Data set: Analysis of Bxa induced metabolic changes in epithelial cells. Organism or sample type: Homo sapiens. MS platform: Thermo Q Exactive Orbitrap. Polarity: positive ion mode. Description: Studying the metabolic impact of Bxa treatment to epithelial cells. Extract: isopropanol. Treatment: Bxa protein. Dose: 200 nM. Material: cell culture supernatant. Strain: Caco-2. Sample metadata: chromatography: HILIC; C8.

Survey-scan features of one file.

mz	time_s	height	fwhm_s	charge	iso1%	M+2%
365.106	427	2.2e5	5	1	12	3
86.096	427	4.0e6	1	1	0	-
132.102	428	1.2e7	2	1	0	-
785.654	428	2.2e5	4	1	50	-
787.669	428	2.8e5	4	1	48	13
198.185	428	2.3e5	5	-	-	-
150.058	429	2.7e6	1	-	-	-
86.096	429	2.1e6	3	-	-	-
133.032	430	1.8e6	4	1	5	5
150.058	431	5.6e6	2	1	0	5
194.022	431	8.7e5	4	1	5	4
104.053	431	5.3e5	4	1	3	4
151.062	431	3.1e5	3	1	2	5
365.056	431	2.5e5	3	1	10	7
167.093	431	2.5e5	3	1	7	-
132.102	432	9.2e6	1	-	-	-
86.096	432	5.3e6	2	1	0	-
132.102	433	1.3e7	2	1	7	-
86.096	433	5.8e6	2	1	0	-
87.100	433	3.5e5	5	1	2	-
176.066	434	7.8e5	6	-	-	-
731.606	434	2.6e5	4	1	44	13
329.143	434	2.0e5	5	1	13	-
132.102	435	1.2e7	3	1	0	-
170.092	435	2.2e5	3	1	7	-
312.041	435	2.9e5	8	1	8	2
86.096	436	4.2e6	3	-	-	-
196.170	438	2.0e5	8	-	-	-
170.081	438	2.5e6	5	1	8	1
703.575	438	1.4e6	4	1	44	10
288.290	438	3.5e5	6	1	18	-
198.185	438	2.5e5	7	-	-	-
171.084	438	2.2e5	3	1	3	-
152.071	438	2.0e5	5	1	8	-
122.081	439	1.3e6	1	-	-	-
725.557	439	4.6e5	3	1	44	10
226.952	440	2.6e6	1	-	-	-
90.977	440	6.9e5	1	-	-	-
122.081	441	4.2e6	3	1	0	1
104.071	441	3.6e5	3	1	4	-
123.084	441	1.9e5	3	1	13	-
90.977	441	1.6e6	1	-	-	-
90.977	442	3.0e6	1	-	-	-
227.955	442	1.1e6	2	-	-	-
228.955	442	3.5e5	2	-	-	-
90.977	442	3.4e6	1	-	-	-
226.951	443	3.4e7	6	1	4	1
430.914	443	9.3e6	6	1	7	2
362.927	443	8.5e6	6	1	6	2
498.902	443	5.6e6	5	1	8	3
566.889	443	3.8e6	5	1	9	3
294.939	443	3.0e6	6	1	4	-
634.877	443	2.7e6	5	1	10	4
702.864	443	1.8e6	5	1	11	4
736.858	443	3.8e5	4	1	12	-
158.964	443	7.8e6	6	-	-	-
90.977	443	4.1e6	1	-	-	-
770.851	443	1.3e6	5	1	12	4
668.870	444	2.5e5	5	-	-	-
90.977	444	4.1e6	2	1	1	-
226.946	445	2.1e5	4	-	-	-
90.977	445	3.4e6	1	1	1	-
90.977	446	3.0e6	1	-	-	-
132.102	446	2.1e5	2	-	-	-
90.977	447	2.7e6	3	-	-	-
102.128	448	2.4e5	4	1	5	-
372.187	449	2.1e5	2	1	14	-
377.142	449	2.0e5	2	1	13	-
335.106	449	2.3e5	3	1	17	5
489.094	449	2.2e5	2	1	16	4
118.086	449	6.1e5	1	-	-	-
416.213	449	1.9e5	2	1	17	3
72.081	450	3.9e5	1	-	-	-
90.977	450	7.1e5	4	-	-	-
501.988	450	3.3e5	6	1	10	3
162.050	451	4.6e6	2	1	6	-
434.000	451	4.8e5	6	1	10	2
366.013	451	3.9e5	6	1	8	2
298.025	451	2.4e6	5	1	8	1
72.081	451	1.9e6	2	1	5	-
118.086	451	5.5e6	2	1	0	-
437.086	451	4.4e5	4	1	13	2
162.050	452	5.0e6	3	1	6	-
72.081	452	2.2e6	1	1	4	-
369.099	452	4.6e5	5	1	12	-
118.086	452	6.4e6	3	1	0	-
72.081	452	2.2e6	2	-	-	-
301.111	452	7.2e5	4	1	11	-
230.038	452	5.4e5	5	1	6	1
119.090	452	4.0e5	4	1	2	-
505.074	452	3.3e5	4	1	15	3
576.147	452	2.0e5	3	1	18	-
126.136	453	7.4e5	4	1	5	-
170.100	453	3.8e5	4	1	5	-
80.131	453	3.6e5	3	1	5	-
132.102	454	3.2e5	2	-	-	-
132.102	455	3.4e5	33	-	-	-
498.902	457	3.1e5	6	1	7	3
170.081	457	1.3e6	8	1	9	1
566.889	458	2.0e5	6	-	-	-
118.086	458	7.5e5	5	-	-	-
198.185	458	2.9e5	15	-	-	-
288.290	460	3.5e5	9	1	18	2
242.926	461	8.2e5	2	1	4	8
122.924	461	3.6e5	1	-	-	-
410.849	461	2.5e5	2	1	5	17
258.900	462	8.2e5	3	1	4	16
426.823	462	2.9e5	3	1	5	25
342.861	462	2.8e5	3	1	5	20
190.912	462	6.0e5	4	1	2	15
510.784	462	2.0e5	3	1	7	32
274.874	463	1.6e6	4	1	3	21
358.835	463	4.2e5	3	1	4	28
442.797	463	3.0e5	3	1	6	33
526.758	463	1.9e5	3	1	5	38
122.924	463	2.2e6	2	1	1	15
290.848	463	1.5e6	3	1	3	28
206.886	463	1.2e6	3	1	2	21
363.900	464	4.6e5	3	1	6	27
195.977	464	4.1e6	3	1	5	16
347.926	464	6.8e5	4	1	6	20
279.939	464	6.6e5	3	1	5	21
562.328	464	4.9e5	3	1	29	7
524.372	464	3.2e5	4	1	28	5
431.888	464	2.6e5	4	1	8	28
122.925	464	1.4e6	2	-	-	-
120.066	464	1.2e6	1	1	5	-
352.992	464	5.0e5	3	1	7	20
263.965	464	4.3e5	4	1	5	13
331.952	464	4.1e5	5	1	6	13
420.979	464	2.9e5	3	1	11	18
180.003	465	1.4e6	5	1	4	8
337.018	465	4.6e5	4	1	8	14
120.065	465	1.4e6	3	1	4	-
102.055	465	2.8e5	5	1	4	-
405.005	466	1.9e5	4	1	11	13
164.029	467	2.3e5	6	1	4	-
560.312	467	6.6e5	4	1	28	4
522.356	467	4.5e5	3	1	30	4
181.962	468	5.0e5	3	1	3	15
165.988	468	5.1e5	4	1	3	8
106.050	468	3.9e5	4	1	2	-
246.170	469	5.2e5	3	1	12	-
150.014	469	2.6e5	3	1	4	-
282.120	469	2.7e5	3	1	12	6
534.296	471	1.2e6	4	1	26	6
496.340	471	1.4e6	4	1	26	4
198.185	471	3.1e5	12	-	-	-
196.170	472	2.3e5	36	-	-	-
518.322	472	4.8e5	4	1	27	5
285.968	473	2.0e5	8	1	6	7
90.055	474	1.6e6	2	-	-	-
494.325	474	2.2e5	3	1	25	-
149.993	474	3.6e5	6	1	3	6
90.055	475	2.8e6	4	1	4	-
134.019	475	9.8e5	6	1	3	-
245.049	475	6.5e5	4	1	6	-
329.010	475	5.0e5	6	-	-	-
372.052	475	4.0e5	4	1	10	-
261.023	475	3.6e5	4	1	7	7
424.066	475	2.0e5	5	1	11	-
90.055	476	2.7e6	2	1	4	-
356.078	476	7.0e5	4	1	10	-
313.036	476	6.3e5	6	1	7	1
467.108	476	2.4e5	4	1	12	-
646.125	476	2.1e5	4	-	-	-
535.096	476	2.0e5	4	1	14	-
269.994	478	3.0e5	7	-	-	-
198.185	480	3.0e5	15	-	-	-
132.066	481	2.4e5	3	1	5	-
232.154	481	2.1e6	4	1	12	1
314.031	483	4.1e5	3	1	7	-
285.005	483	2.8e5	3	1	5	-
120.003	483	2.3e5	2	-	-	-
147.076	486	1.8e6	1	-	-	-
130.050	487	2.2e6	1	-	-	-
527.143	487	7.3e5	2	1	13	2
359.092	487	4.8e5	3	1	10	-
695.194	487	1.9e5	3	1	20	4
191.040	487	7.3e5	4	1	5	-
207.014	487	2.8e5	3	1	6	7
84.044	487	9.4e5	1	-	-	-
185.032	488	1.9e6	9	1	5	7
337.110	488	2.6e5	10	-	-	-
167.022	488	2.3e5	8	-	-	-
169.058	488	4.9e6	2	-	-	-
84.044	489	2.2e6	1	-	-	-
84.044	489	3.1e6	2	1	5	-
84.044	490	3.4e6	3	1	4	-
131.053	490	1.7e6	4	1	1	-
116.071	490	5.0e5	1	-	-	-
101.071	490	4.9e5	2	1	3	-
147.076	490	3.8e7	2	1	6	1
130.050	490	2.9e7	4	1	0	1
152.032	490	7.5e5	8	1	6	-
148.073	490	2.4e5	4	1	6	-
169.058	491	5.3e6	4	1	5	1
151.048	491	9.3e5	8	-	-	-
116.071	491	3.4e6	1	-	-	-
130.050	492	2.0e7	2	-	-	-
147.076	492	2.5e7	3	-	-	-
116.070	493	9.1e6	4	1	0	-
191.040	493	5.7e5	4	-	-	-
70.065	493	5.7e5	2	1	4	-
315.128	493	2.2e5	9	1	11	-
70.065	494	6.2e5	2	1	3	-
117.074	494	5.2e5	4	1	7	-
84.044	494	5.0e5	1	-	-	-
70.065	494	5.8e5	2	-	-	-
191.040	494	5.7e5	6	-	-	-
124.087	496	3.4e5	4	-	-	-
147.076	497	2.4e6	3	-	-	-
130.050	497	1.8e6	4	-	-	-
118.086	497	2.1e5	2	-	-	-
247.167	498	3.1e6	8	1	13	1
104.107	498	8.6e5	1	-	-	-
170.081	499	4.3e5	8	-	-	-
198.185	499	2.8e5	10	-	-	-
218.139	499	2.4e6	3	1	12	1
104.107	499	3.9e6	1	1	9	-
137.071	500	6.3e5	3	1	7	1
105.110	501	9.5e5	2	-	-	-
132.077	501	6.4e5	1	-	-	-
104.107	502	1.8e7	1	1	7	-
132.077	502	1.9e6	1	-	-	-
104.107	503	1.6e7	2	1	0	-
104.107	504	1.5e7	2	1	0	-
133.080	504	2.0e5	3	1	9	-
154.059	504	4.7e5	4	1	4	-
263.146	504	3.4e5	3	1	8	-
136.048	504	2.5e5	4	1	4	-
285.128	504	2.3e5	3	1	7	-
170.033	504	1.9e5	3	1	4	7
132.077	505	4.4e6	3	1	0	-
118.086	506	2.1e5	11	-	-	-
218.114	508	1.3e6	4	1	9	1
240.096	508	5.6e5	3	1	9	1
198.085	509	1.9e5	4	1	6	-
176.103	509	2.5e5	3	1	6	-
170.081	510	4.2e5	2	-	-	-
118.086	510	2.2e5	2	-	-	-
104.107	511	7.2e5	8	-	-	-
184.986	511	2.2e5	4	-	-	-
170.081	512	4.2e5	15	-	-	-
288.290	513	3.6e5	41	-	-	-
118.086	515	3.2e5	7	-	-	-
276.119	515	2.0e5	5	1	10	-
198.185	515	3.5e5	14	-	-	-
349.018	516	2.4e5	4	1	10	37
184.986	518	3.5e5	7	1	6	42
196.170	518	2.5e5	44	-	-	-
139.988	518	2.1e5	7	-	-	-
146.117	520	9.8e5	2	-	-	-
204.123	520	5.1e6	4	1	10	1
146.118	521	1.4e6	3	1	8	-
129.066	521	3.2e5	2	1	5	-
198.185	523	3.5e5	7	-	-	-
128.019	524	5.1e5	1	-	-	-
130.086	524	2.5e5	4	1	6	-
156.102	524	2.4e5	3	1	8	-
110.009	525	1.0e6	1	-	-	-
128.019	525	1.4e6	1	-	-	-
110.009	525	1.2e6	1	-	-	-
151.035	526	2.1e6	7	1	5	16
152.036	526	2.7e5	8	-	-	-
242.000	526	6.5e5	6	1	24	30
223.989	526	4.9e5	6	1	3	28
265.016	526	4.6e5	6	1	22	29
128.019	527	1.8e6	3	1	3	15
129.020	527	2.3e5	8	1	8	-
111.009	527	1.9e5	8	-	-	-
110.009	527	1.5e6	3	1	3	14
110.009	528	1.4e6	2	1	3	1
128.019	529	1.7e6	4	-	-	-
198.185	529	3.0e5	2	-	-	-
170.081	531	2.8e5	10	-	-	-
198.185	531	3.3e5	12	-	-	-
118.086	532	4.3e5	9	-	-	-
110.009	533	6.8e5	2	-	-	-
141.066	534	2.7e5	4	1	6	-
162.112	534	3.3e6	6	1	8	1
118.086	535	1.6e6	3	-	-	-
125.986	536	6.4e5	2	-	-	-
118.086	537	2.1e6	3	-	-	-
170.081	538	2.5e5	6	-	-	-
239.967	538	2.0e5	9	1	11	-
167.013	539	2.9e5	2	-	-	-
118.086	540	2.7e6	3	1	5	-
125.986	541	1.6e6	3	1	4	1
84.960	541	4.6e5	5	-	-	-
125.986	541	1.8e6	3	1	3	-
143.997	541	3.6e5	7	1	4	-
167.013	541	3.2e5	3	-	-	-
118.086	542	4.6e6	1	-	-	-
255.944	542	2.4e5	18	1	6	-
118.086	543	8.7e6	3	-	-	-
125.986	544	1.4e6	2	-	-	-
84.960	544	3.2e5	3	-	-	-
118.086	545	2.0e7	1	1	6	-
257.147	545	4.2e5	3	1	10	-
140.068	545	3.6e5	4	1	5	-
118.086	546	1.9e7	5	-	-	-
125.986	547	1.4e6	2	-	-	-
125.986	548	1.5e6	3	-	-	-
229.118	549	2.5e5	5	1	11	-
143.997	549	3.1e5	8	-	-	-
118.086	550	3.1e6	3	1	6	-
167.013	550	2.9e5	5	-	-	-
125.986	552	1.3e6	2	-	-	-
196.170	553	2.5e5	11	-	-	-
198.185	553	3.3e5	9	-	-	-
167.013	553	2.5e5	3	-	-	-
241.031	554	8.0e5	6	1	7	9
125.986	556	1.1e6	5	-	-	-
198.185	556	2.8e5	17	-	-	-
292.198	557	8.0e5	9	1	11	-
175.119	558	2.3e7	2	-	-	-
371.213	559	4.4e5	6	1	12	-
175.119	559	2.6e7	4	1	7	-
349.231	559	2.0e6	5	1	13	1
259.072	559	5.3e5	6	1	6	1
197.101	559	3.6e5	7	1	7	-
144.102	560	4.5e5	4	-	-	-
125.986	560	5.5e5	3	-	-	-
118.086	561	5.0e5	2	-	-	-
176.116	563	2.0e5	7	-	-	-
158.117	564	1.5e6	2	1	9	-
332.230	564	3.0e5	4	1	13	-
118.086	564	4.5e5	3	-	-	-
158.117	565	1.5e6	2	1	9	-
263.146	565	3.9e5	12	1	8	-
196.170	565	1.9e5	2	-	-	-
125.986	566	6.3e5	9	-	-	-
110.071	568	3.2e5	2	-	-	-
229.155	570	4.4e5	4	1	11	-
147.113	570	7.6e5	1	-	-	-
130.086	570	4.0e5	1	-	-	-
156.077	571	3.6e6	15	1	6	-
110.071	571	4.0e5	10	1	5	-
116.071	571	3.5e5	7	1	5	-
133.097	571	2.8e5	5	1	5	-
189.135	571	2.7e5	4	1	8	-
178.059	571	2.9e5	7	1	6	-
84.081	573	1.1e6	1	1	5	-
129.102	573	3.6e5	2	1	3	-
231.065	573	3.4e5	8	1	6	-
84.081	573	1.3e6	4	1	4	-
169.095	573	4.8e5	6	1	6	-
147.113	574	1.4e7	3	1	7	-
130.086	574	7.4e6	3	1	0	-
131.089	574	4.9e5	5	1	2	-
477.271	574	2.6e5	4	1	14	2
499.253	574	2.0e5	4	1	17	3
205.155	577	3.4e5	4	1	10	1
175.119	578	3.8e6	10	-	-	-
198.185	578	2.5e5	5	-	-	-
147.113	578	4.9e6	3	-	-	-
130.086	579	1.6e6	3	-	-	-
118.086	581	4.2e5	7	-	-	-
198.185	581	2.9e5	3	-	-	-
118.086	583	4.0e5	2	-	-	-
198.185	584	3.3e5	12	-	-	-
196.170	585	2.5e5	15	-	-	-
122.071	585	3.2e5	1	-	-	-
144.048	587	9.1e5	2	1	4	-
203.150	587	3.9e5	3	-	-	-
265.112	589	3.5e7	5	1	14	4
122.071	589	3.8e6	2	1	6	-
144.048	589	1.6e6	3	1	6	4
122.071	590	3.1e6	2	1	7	-
122.071	591	3.0e6	2	1	5	-
122.071	593	1.2e6	1	-	-	-
118.086	595	3.1e5	6	-	-	-
203.150	596	1.7e6	5	1	9	-
175.119	597	2.9e5	14	-	-	-
227.114	598	1.9e5	5	1	11	-
118.086	601	3.1e5	3	-	-	-
125.986	601	4.0e5	18	-	-	-
188.176	602	1.1e6	4	1	9	1
118.086	603	3.1e5	5	-	-	-
196.170	605	2.7e5	19	-	-	-
170.092	609	2.0e5	12	1	8	2
118.086	610	3.0e5	2	-	-	-
118.086	611	3.0e5	1	-	-	-
196.170	613	2.6e5	2	-	-	-
118.086	613	3.0e5	4	-	-	-
196.170	615	2.7e5	35	-	-	-
198.185	619	3.7e5	38	-	-	-
118.086	623	2.8e5	3	-	-	-
118.086	624	2.9e5	1	-	-	-
118.086	625	3.0e5	13	-	-	-
175.144	627	3.0e5	4	1	8	-
292.142	627	1.9e5	31	-	-	-
300.646	627	9.3e5	31	2	24	-
291.640	629	7.8e5	32	-	-	-
343.145	634	5.8e5	20	2	27	-
175.119	634	2.1e5	11	-	-	-
582.273	634	4.0e5	21	1	24	-
600.284	634	7.9e5	19	1	23	5
258.110	635	3.2e6	4	1	9	1
